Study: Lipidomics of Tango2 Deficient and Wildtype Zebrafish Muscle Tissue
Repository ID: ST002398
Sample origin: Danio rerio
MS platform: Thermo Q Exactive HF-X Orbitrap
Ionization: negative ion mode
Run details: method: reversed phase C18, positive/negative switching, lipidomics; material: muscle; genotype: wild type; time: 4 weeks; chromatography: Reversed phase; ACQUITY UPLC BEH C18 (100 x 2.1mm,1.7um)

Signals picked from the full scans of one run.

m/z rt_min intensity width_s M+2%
242.1762 2.28 1.6e5 7 -
441.2532 2.30 7.7e5 33 -
1091.6182 2.30 4.1e5 8 -
501.0161 2.30 3.1e5 46 -
245.0796 2.30 2.4e5 30 -
919.1676 2.30 2.3e5 18 -
311.2596 2.30 2.3e5 30 -
1952.7900 2.30 2.2e5 11 -
327.2337 2.33 2.8e6 18 -
862.6310 2.33 8.4e5 26 -
507.2739 2.33 7.6e5 14 -
205.1596 2.33 3.9e5 16 -
485.2806 2.33 3.7e5 18 -
344.9966 2.33 2.1e5 14 -
867.0863 2.33 2.0e5 9 -
489.2786 2.35 1.3e6 8 -
253.2176 2.35 8.6e5 20 -
526.2852 2.35 7.5e5 11 -
386.2378 2.35 7.5e5 24 -
327.2542 2.35 5.1e5 11 -
323.1900 2.35 4.6e5 27 -
590.3386 2.35 3.4e5 16 -
822.0847 2.35 2.1e5 20 -
228.9896 2.35 1.8e5 19 -
323.0130 2.35 1.8e5 19 -
218.9137 2.37 1.1e6 20 -
509.2682 2.37 4.6e5 11 -
336.9915 2.37 1.8e5 15 -
351.2219 2.39 2.4e6 15 13
863.5335 2.39 1.2e6 31 -
592.2677 2.39 3.4e5 8 -
862.5367 2.39 2.6e5 11 -
862.5796 2.42 5.7e5 11 -
367.2858 2.42 5.2e5 19 -
839.0932 2.42 3.4e5 12 -
863.6302 2.42 3.1e5 22 -
1566.9727 2.42 2.9e5 45 -
861.6280 2.42 2.4e5 11 -
461.2683 2.42 1.8e5 14 -
249.1500 2.44 1.8e6 19 -
526.3160 2.44 1.3e6 19 -
1043.6161 2.44 5.8e5 12 -
467.2979 2.44 2.8e5 21 -
269.2124 2.44 2.0e5 17 -
450.2639 2.46 1.5e6 19 -
303.2336 2.46 1.2e6 26 -
218.9114 2.46 1.1e6 33 -
669.0526 2.46 3.6e5 108 -
299.9192 2.46 2.8e5 40 -
241.2173 2.46 2.5e5 14 -
511.0380 2.46 1.7e5 8 -
361.0093 2.49 2.1e5 14 -
466.2951 2.51 9.3e5 24 -
863.5566 2.51 5.9e5 11 -
242.1761 2.51 3.4e5 8 -
425.3280 2.51 3.3e5 36 -
554.3044 2.51 2.7e5 17 -
283.0001 2.51 2.0e5 8 -
552.2751 2.53 9.1e5 21 -
1019.6139 2.53 4.6e5 15 -
471.2974 2.53 4.1e5 21 -
329.2490 2.53 3.5e5 33 -
1083.6663 2.53 3.1e5 7 -
339.2905 2.53 2.2e5 11 -
614.3449 2.56 1.6e6 50 -
554.3263 2.56 1.0e6 17 -
440.2450 2.56 6.4e5 21 -
995.6175 2.56 4.9e5 10 -
367.2162 2.56 4.6e5 10 -
505.2582 2.56 2.0e5 15 -
474.1039 2.58 6.5e5 12 -
559.0370 2.58 5.9e5 106 -
863.6068 2.58 4.4e5 25 -
476.1013 2.58 4.2e5 14 -
460.1558 2.58 2.4e5 37 -
1075.0788 2.60 3.2e5 43 -
411.2427 2.60 2.8e5 24 -
401.0748 2.60 2.6e5 10 -
332.1132 2.60 2.0e5 25 -
456.3454 2.63 6.0e5 15 -
301.6880 2.63 3.0e5 13 -
624.1372 2.63 2.3e5 17 -
367.2305 2.63 1.7e5 6 -
438.2632 2.65 3.4e5 25 -
542.3006 2.65 3.3e5 13 -
322.9935 2.67 1.9e5 14 -
277.0090 2.67 1.9e5 8 -
405.0159 2.67 1.7e5 11 -
294.1829 2.70 1.7e5 11 -
206.9726 2.72 4.1e5 60 -
544.2682 2.72 2.8e5 21 -
498.1249 2.72 2.7e5 13 -
685.4193 2.72 2.3e5 10 -
534.2389 2.72 2.1e5 10 -
919.1684 2.72 1.9e5 13 -
511.0378 2.72 1.8e5 10 -
492.3108 2.74 1.4e6 17 -
538.0939 2.74 8.4e5 13 32
536.0971 2.74 8.2e5 20 -
427.0906 2.74 8.0e5 20 62
